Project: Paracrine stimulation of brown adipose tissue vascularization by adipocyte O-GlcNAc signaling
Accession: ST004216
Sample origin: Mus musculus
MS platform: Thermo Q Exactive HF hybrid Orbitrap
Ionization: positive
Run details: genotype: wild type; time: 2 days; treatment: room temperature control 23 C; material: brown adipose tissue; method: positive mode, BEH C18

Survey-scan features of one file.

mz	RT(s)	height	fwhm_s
246.624	572	1.3e6	2
156.138	572	1.2e6	7
281.276	572	1.0e6	6
70.315	572	9.6e5	6
270.279	572	9.5e5	2
482.406	572	9.1e5	5
337.274	572	8.8e5	3
196.170	572	8.8e5	6
275.123	572	8.0e5	2
386.251	572	7.8e5	2
255.629	572	7.7e5	2
70.316	572	7.3e5	6
403.284	572	7.1e5	2
303.243	572	6.6e5	3
182.154	572	6.4e5	6
436.282	572	6.2e5	2
254.610	572	5.9e5	2
570.458	572	5.8e5	6
238.217	572	5.6e5	6
165.164	572	5.2e5	4
179.180	572	5.0e5	6
614.483	572	4.8e5	5
384.184	572	4.8e5	6
114.091	572	4.8e5	7
313.273	572	4.4e5	4
163.148	572	4.2e5	4
642.361	572	4.1e5	2
168.138	572	4.1e5	4
193.159	572	3.8e5	4
105.070	572	3.8e5	7
312.290	572	3.7e5	3
175.148	572	3.4e5	8
279.944	572	3.2e5	7
325.321	572	4.7e6	3
364.216	572	4.4e6	3
70.065	572	3.7e6	3
380.188	572	3.6e6	3
299.237	572	3.3e6	3
318.219	572	3.1e6	3
286.271	572	2.4e6	3
581.502	572	2.0e6	3
198.185	572	2.0e6	6
170.154	572	1.7e6	6
75.560	572	1.6e6	3
348.238	572	1.4e6	4
379.191	572	1.3e6	3
224.201	572	1.2e6	7
75.561	572	1.1e6	3
142.123	572	1.1e6	7
210.185	572	1.1e6	6
352.246	572	1.1e6	3
425.266	572	8.7e5	2
91.054	572	6.0e5	7
297.279	572	5.8e5	3
212.201	572	5.4e5	7
438.865	572	4.9e5	3
123.117	572	4.4e5	6
336.183	572	4.0e5	3
297.290	572	3.9e5	4
161.133	572	3.8e5	8
278.972	572	3.7e5	6
81.070	572	3.6e5	4
149.133	572	3.6e5	8
323.305	572	3.2e5	6
281.564	572	3.2e5	4
207.174	572	3.1e5	6
75.811	572	3.0e5	3
116.986	573	4.9e6	2
132.958	573	2.7e6	4
131.962	573	1.9e6	4
290.245	573	1.5e6	2
159.609	573	8.9e5	3
172.095	573	8.6e5	3
128.107	573	6.7e5	6
197.635	573	6.2e5	4
213.167	573	3.8e5	13
100.076	573	3.5e5	7
369.347	573	3.1e5	6
189.164	573	3.0e5	7
104.107	573	2.3e6	5
420.283	573	2.0e6	2
164.985	573	9.1e5	5
443.335	573	7.5e5	5
526.432	573	7.0e5	6
350.326	573	5.5e5	5
541.330	574	4.8e6	2
288.142	574	3.4e6	3
289.641	574	2.9e6	3
272.666	574	2.6e6	3
549.316	574	2.6e6	2
428.269	574	1.5e6	2
281.671	574	1.2e6	3
533.341	574	1.1e6	2
548.818	574	1.0e6	2
394.353	574	1.0e6	5
290.639	574	1.0e6	3
438.379	574	1.0e6	6
399.308	574	7.6e5	6
287.643	574	5.7e5	3
487.361	574	4.8e5	6
88.969	574	4.7e5	14
377.326	574	3.8e5	5
120.980	574	3.2e5	14
289.660	575	2.5e6	3
1043.705	575	2.1e6	2
431.767	575	1.7e6	2
357.151	575	1.7e6	2
341.179	575	1.6e6	2
130.587	575	1.3e6	3
130.589	575	9.6e5	3
359.151	575	7.9e5	2
560.312	575	7.2e5	3
285.221	575	6.3e5	3
439.753	575	5.8e5	2
439.255	575	5.0e5	3
356.154	575	4.4e5	2
130.838	575	3.8e5	2
242.284	575	3.4e5	3
327.232	575	2.9e5	2
259.631	575	2.2e6	2
267.617	575	1.8e6	2
299.258	575	1.6e6	3
91.039	575	1.3e6	9
520.306	575	1.1e6	3
457.794	575	8.8e5	2
528.293	575	7.8e5	2
316.285	575	6.7e5	3
1001.658	575	6.1e5	2
267.119	575	5.9e5	2
281.248	575	4.8e5	4
466.535	575	3.1e5	2
239.237	575	3.0e5	2
337.274	576	2.8e6	3
419.767	576	2.1e6	2
427.753	576	4.7e5	2
120.075	576	3.8e5	3
502.291	576	4.7e6	3
321.241	576	2.5e6	4
398.743	576	2.0e6	3
375.250	576	9.6e5	3
572.371	576	8.9e5	2
393.240	576	7.8e5	2
390.755	576	3.6e5	2
301.201	577	3.5e6	3
332.154	577	3.4e6	3
337.147	577	2.1e6	3
595.404	577	1.7e6	2
518.322	577	1.5e6	2
317.187	577	1.5e6	3
290.245	577	1.2e6	3
261.221	577	1.1e6	3
594.354	577	7.4e5	2
540.536	577	6.1e5	2
303.199	577	4.9e5	3
241.177	577	4.8e5	7
542.323	577	4.2e5	2
364.169	577	4.1e5	3
611.375	577	3.0e5	2
352.246	577	3.2e6	4
322.271	577	1.9e6	2
300.290	577	1.7e6	2
271.274	577	1.6e6	2
530.325	577	1.5e6	2
347.125	577	1.4e6	13
210.110	577	1.3e6	3
140.068	577	1.2e6	3
545.389	577	1.2e6	3
256.040	577	1.1e6	3
266.173	577	9.0e5	3
532.338	577	7.9e5	2
331.156	577	7.7e5	3
194.115	577	7.4e5	7
510.356	577	7.0e5	3
601.421	577	5.7e5	2
293.256	577	4.2e5	2
284.295	577	3.8e5	7
253.141	577	3.5e5	7
299.189	578	2.0e6	3
200.165	578	9.4e5	3
315.238	578	8.3e5	3
313.169	578	7.0e5	3
380.277	578	6.8e5	3
495.373	578	6.4e5	2
285.136	578	5.3e5	2
282.138	578	4.3e5	3
203.032	578	3.9e5	3
156.100	578	3.1e5	3
502.327	578	3.5e6	2
267.163	578	2.3e6	3
315.162	578	1.9e6	3
324.162	578	1.4e6	3
285.174	578	1.4e6	3
283.135	578	8.5e5	3
314.165	578	8.2e5	3
169.120	578	6.1e5	8
347.188	578	5.9e5	3
358.188	578	5.8e5	3
333.248	578	4.0e5	3
301.146	578	3.0e5	2
349.274	579	2.2e6	3
